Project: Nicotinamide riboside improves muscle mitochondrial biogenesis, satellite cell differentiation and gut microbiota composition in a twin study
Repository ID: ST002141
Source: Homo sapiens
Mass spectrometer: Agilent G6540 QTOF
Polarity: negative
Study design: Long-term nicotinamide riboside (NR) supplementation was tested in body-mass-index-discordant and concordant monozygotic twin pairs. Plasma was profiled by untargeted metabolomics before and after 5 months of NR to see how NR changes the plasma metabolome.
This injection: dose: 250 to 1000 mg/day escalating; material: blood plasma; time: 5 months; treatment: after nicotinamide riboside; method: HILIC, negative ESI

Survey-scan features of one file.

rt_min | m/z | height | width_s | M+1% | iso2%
8.36 | 194.989 | 1.2e3 | 20 | - | -
8.36 | 504.998 | 8.6e2 | 10 | - | -
8.36 | 306.998 | 8.5e2 | 10 | - | -
8.37 | 268.990 | 8.7e2 | 6 | - | -
8.38 | 324.992 | 1.1e3 | 10 | - | -
8.38 | 488.997 | 8.3e2 | 9 | - | -
8.39 | 408.992 | 9.6e2 | 12 | - | -
8.39 | 563.000 | 8.9e2 | 20 | - | -
8.39 | 569.000 | 8.3e2 | 22 | - | -
8.40 | 384.992 | 8.7e2 | 23 | - | -
8.40 | 526.999 | 8.4e2 | 10 | - | -
8.41 | 522.991 | 9.1e2 | 4 | - | -
8.41 | 490.995 | 8.9e2 | 21 | - | -
8.41 | 376.989 | 8.3e2 | 26 | - | -
8.42 | 390.992 | 8.3e2 | 5 | - | -
8.43 | 400.995 | 1.0e3 | 13 | - | -
8.44 | 423.001 | 8.6e2 | 11 | - | -
8.45 | 294.984 | 1.1e3 | 12 | - | -
8.46 | 356.991 | 9.8e2 | 17 | - | -
8.46 | 320.996 | 8.2e2 | 7 | - | -
8.48 | 354.987 | 8.4e2 | 8 | - | -
8.50 | 180.990 | 8.3e2 | 5 | - | -
8.51 | 697.005 | 8.5e2 | 7 | - | -
8.52 | 318.984 | 1.1e3 | 6 | - | -
8.52 | 394.997 | 9.0e2 | 8 | - | -
8.52 | 597.000 | 8.6e2 | 15 | - | -
8.53 | 432.996 | 9.2e2 | 33 | - | -
8.53 | 390.994 | 8.3e2 | 6 | - | -
8.55 | 434.995 | 9.8e2 | 19 | - | -
8.55 | 532.997 | 9.0e2 | 6 | - | -
8.56 | 244.987 | 1.1e3 | 17 | - | -
8.56 | 402.994 | 9.4e2 | 29 | - | -
8.56 | 344.992 | 8.5e2 | 6 | - | -
8.57 | 268.988 | 9.3e2 | 4 | - | -
8.59 | 318.986 | 1.1e3 | 21 | - | -
8.62 | 452.995 | 8.9e2 | 54 | - | -
8.64 | 324.992 | 8.8e2 | 12 | - | -
8.64 | 504.996 | 8.4e2 | 5 | - | -
8.65 | 314.991 | 1.2e3 | 19 | - | -
8.65 | 508.992 | 1.0e3 | 13 | - | -
8.66 | 551.003 | 1.1e3 | 12 | - | -
8.66 | 440.995 | 9.9e2 | 4 | - | -
8.67 | 708.999 | 8.2e2 | 29 | - | -
8.68 | 256.987 | 9.7e2 | 13 | - | -
8.68 | 418.991 | 8.9e2 | 11 | - | -
8.69 | 408.993 | 9.7e2 | 37 | - | -
8.69 | 386.988 | 8.3e2 | 17 | - | -
8.72 | 400.996 | 8.7e2 | 5 | - | -
8.73 | 544.997 | 8.2e2 | 8 | - | -
8.74 | 440.991 | 1.1e3 | 5 | - | -
8.74 | 314.994 | 9.7e2 | 6 | - | -
8.75 | 522.996 | 1.1e3 | 19 | - | -
8.75 | 470.997 | 8.6e2 | 15 | - | -
8.75 | 450.995 | 8.4e2 | 10 | - | -
8.76 | 388.999 | 9.2e2 | 12 | - | -
8.76 | 442.995 | 8.7e2 | 7 | - | -
8.77 | 506.997 | 8.9e2 | 20 | - | -
8.77 | 262.993 | 8.4e2 | 13 | - | -
8.77 | 587.005 | 8.1e2 | 16 | - | -
8.78 | 350.990 | 9.9e2 | 8 | - | -
8.78 | 376.990 | 9.8e2 | 23 | - | -
8.79 | 539.000 | 9.6e2 | 16 | - | -
8.79 | 320.996 | 9.5e2 | 4 | - | -
8.79 | 458.993 | 9.3e2 | 42 | - | -
8.80 | 294.986 | 8.5e2 | 12 | - | -
8.80 | 584.997 | 8.4e2 | 14 | - | -
8.80 | 424.991 | 8.2e2 | 11 | - | -
8.81 | 581.004 | 9.0e2 | 13 | - | -
8.81 | 572.998 | 8.7e2 | 18 | - | -
8.82 | 296.995 | 1.0e3 | 10 | - | -
8.82 | 504.997 | 8.4e2 | 18 | - | -
8.83 | 118.993 | 9.1e2 | 11 | - | -
8.83 | 372.996 | 8.4e2 | 10 | - | -
8.84 | 490.993 | 8.2e2 | 8 | - | -
8.85 | 530.997 | 8.4e2 | 7 | - | -
8.86 | 405.002 | 9.0e2 | 4 | - | -
8.86 | 386.992 | 8.2e2 | 6 | - | -
8.87 | 356.997 | 9.8e2 | 26 | - | -
8.87 | 558.997 | 8.5e2 | 6 | - | -
8.88 | 230.989 | 9.4e2 | 4 | - | -
8.89 | 382.996 | 9.9e2 | 10 | - | -
8.89 | 302.990 | 9.0e2 | 14 | - | -
8.89 | 458.988 | 8.8e2 | 26 | - | -
8.90 | 464.998 | 9.3e2 | 23 | - | -
8.90 | 552.997 | 8.7e2 | 7 | - | -
8.91 | 472.994 | 1.2e3 | 10 | - | -
8.91 | 350.993 | 1.1e3 | 23 | - | -
8.91 | 332.999 | 8.4e2 | 7 | - | -
8.92 | 388.997 | 8.6e2 | 7 | - | -
8.92 | 342.985 | 8.3e2 | 15 | - | -
8.93 | 547.006 | 8.8e2 | 13 | - | -
8.94 | 370.996 | 9.3e2 | 16 | - | -
8.94 | 432.996 | 9.2e2 | 23 | - | -
8.94 | 661.005 | 9.2e2 | 7 | - | -
8.94 | 380.997 | 8.4e2 | 9 | - | -
8.95 | 374.990 | 1.1e3 | 43 | - | -
8.95 | 550.994 | 9.0e2 | 11 | - | -
8.97 | 390.998 | 9.9e2 | 45 | - | -
8.97 | 384.993 | 9.3e2 | 21 | - | -
8.98 | 456.992 | 9.0e2 | 15 | - | -
8.99 | 268.986 | 9.7e2 | 25 | - | -
8.99 | 434.993 | 8.4e2 | 6 | - | -
9.00 | 495.001 | 8.5e2 | 19 | - | -
9.00 | 296.998 | 8.5e2 | 8 | - | -
9.01 | 336.991 | 9.1e2 | 10 | - | -
9.02 | 498.995 | 8.8e2 | 19 | - | -
9.02 | 455.004 | 8.2e2 | 14 | - | -
9.03 | 522.994 | 8.4e2 | 13 | - | -
9.06 | 422.996 | 9.8e2 | 16 | - | -
9.06 | 688.995 | 8.2e2 | 13 | - | -
9.07 | 440.995 | 1.1e3 | 55 | - | -
9.07 | 119.036 | 9.6e2 | 17 | - | -
9.07 | 687.003 | 9.1e2 | 20 | - | -
9.07 | 452.999 | 9.0e2 | 13 | - | -
9.07 | 526.995 | 8.7e2 | 15 | - | -
9.07 | 474.991 | 8.6e2 | 9 | - | -
9.07 | 550.990 | 8.4e2 | 7 | - | -
9.07 | 516.995 | 8.2e2 | 36 | - | -
9.09 | 244.989 | 1.0e3 | 15 | - | -
9.10 | 376.990 | 1.1e3 | 18 | - | -
9.11 | 268.989 | 8.8e2 | 7 | - | -
9.11 | 555.004 | 8.4e2 | 20 | - | -
9.13 | 418.994 | 9.6e2 | 29 | - | -
9.13 | 565.006 | 8.3e2 | 17 | - | -
9.14 | 400.993 | 9.1e2 | 21 | - | -
9.14 | 256.988 | 8.7e2 | 17 | - | -
9.14 | 536.999 | 8.2e2 | 21 | - | -
9.15 | 506.995 | 8.6e2 | 14 | - | -
9.15 | 554.993 | 8.5e2 | 10 | - | -
9.15 | 627.001 | 8.2e2 | 4 | - | -
9.16 | 374.987 | 9.9e2 | 5 | - | -
9.18 | 586.997 | 9.6e2 | 12 | - | -
9.19 | 628.999 | 8.3e2 | 15 | - | -
9.20 | 300.994 | 9.0e2 | 37 | - | -
9.20 | 436.993 | 8.2e2 | 17 | - | -
9.24 | 276.995 | 8.4e2 | 8 | - | -
9.25 | 356.997 | 9.6e2 | 20 | - | -
9.25 | 450.995 | 8.4e2 | 13 | - | -
9.26 | 336.994 | 8.3e2 | 13 | - | -
9.27 | 406.994 | 9.0e2 | 26 | - | -
9.27 | 749.000 | 8.6e2 | 31 | - | -
9.28 | 487.001 | 9.7e2 | 20 | - | -
9.28 | 318.985 | 9.1e2 | 4 | - | -
9.28 | 755.007 | 8.5e2 | 10 | - | -
9.30 | 482.990 | 9.9e2 | 10 | - | -
9.30 | 400.998 | 8.7e2 | 9 | - | -
9.31 | 368.993 | 1.0e3 | 44 | - | -
9.31 | 449.005 | 1.0e3 | 6 | - | -
9.32 | 218.988 | 8.7e2 | 29 | - | -
9.33 | 424.989 | 8.9e2 | 9 | - | -
9.33 | 226.995 | 8.8e2 | 6 | - | -
9.33 | 356.993 | 8.5e2 | 6 | - | -
9.33 | 647.003 | 8.4e2 | 6 | - | -
9.34 | 423.003 | 8.8e2 | 5 | - | -
9.34 | 312.993 | 8.3e2 | 9 | - | -
9.34 | 378.998 | 8.1e2 | 17 | - | -
9.35 | 368.990 | 1.1e3 | 6 | - | -
9.35 | 499.001 | 9.0e2 | 25 | - | -
9.35 | 470.999 | 8.2e2 | 7 | - | -
9.36 | 176.998 | 9.8e2 | 4 | - | -
9.37 | 533.001 | 9.2e2 | 9 | - | -
9.37 | 631.001 | 8.4e2 | 38 | - | -
9.41 | 380.996 | 8.6e2 | 6 | - | -
9.41 | 338.993 | 8.5e2 | 8 | - | -
9.42 | 406.994 | 8.5e2 | 7 | - | -
9.42 | 434.999 | 8.4e2 | 9 | - | -
9.43 | 342.986 | 9.4e2 | 12 | - | -
9.43 | 428.997 | 8.4e2 | 5 | - | -
9.44 | 657.000 | 8.5e2 | 4 | - | -
9.45 | 466.996 | 1.0e3 | 84 | - | -
9.45 | 737.002 | 8.2e2 | 41 | - | -
9.46 | 586.996 | 9.9e2 | 18 | - | -
9.47 | 368.986 | 8.4e2 | 7 | - | -
9.48 | 452.992 | 9.6e2 | 8 | - | -
9.48 | 597.007 | 8.9e2 | 6 | - | -
9.48 | 502.999 | 8.3e2 | 9 | - | -
9.48 | 538.995 | 8.2e2 | 9 | - | -
9.48 | 568.997 | 8.2e2 | 5 | - | -
9.48 | 490.994 | 8.2e2 | 31 | - | -
9.49 | 388.995 | 8.3e2 | 17 | - | -
9.50 | 302.991 | 9.1e2 | 14 | - | -
9.52 | 244.987 | 1.2e3 | 21 | - | -
9.52 | 600.998 | 9.4e2 | 31 | - | -
9.52 | 567.002 | 8.4e2 | 41 | - | -
9.53 | 450.990 | 9.8e2 | 10 | - | -
9.53 | 300.993 | 9.6e2 | 23 | - | -
9.53 | 546.991 | 9.0e2 | 7 | - | -
9.54 | 410.989 | 1.1e3 | 6 | - | -
9.54 | 506.998 | 9.3e2 | 12 | - | -
9.54 | 524.995 | 8.2e2 | 15 | - | -
9.55 | 314.990 | 1.2e3 | 38 | - | -
9.55 | 358.997 | 1.0e3 | 10 | - | -
9.55 | 500.994 | 8.7e2 | 14 | - | -
9.56 | 376.990 | 1.1e3 | 13 | - | -
9.56 | 456.995 | 9.8e2 | 10 | - | -
9.56 | 458.992 | 9.8e2 | 8 | - | -
9.57 | 180.989 | 8.7e2 | 7 | - | -
9.57 | 498.997 | 8.5e2 | 20 | - | -
9.60 | 358.993 | 8.2e2 | 7 | - | -
9.61 | 294.988 | 9.2e2 | 18 | - | -
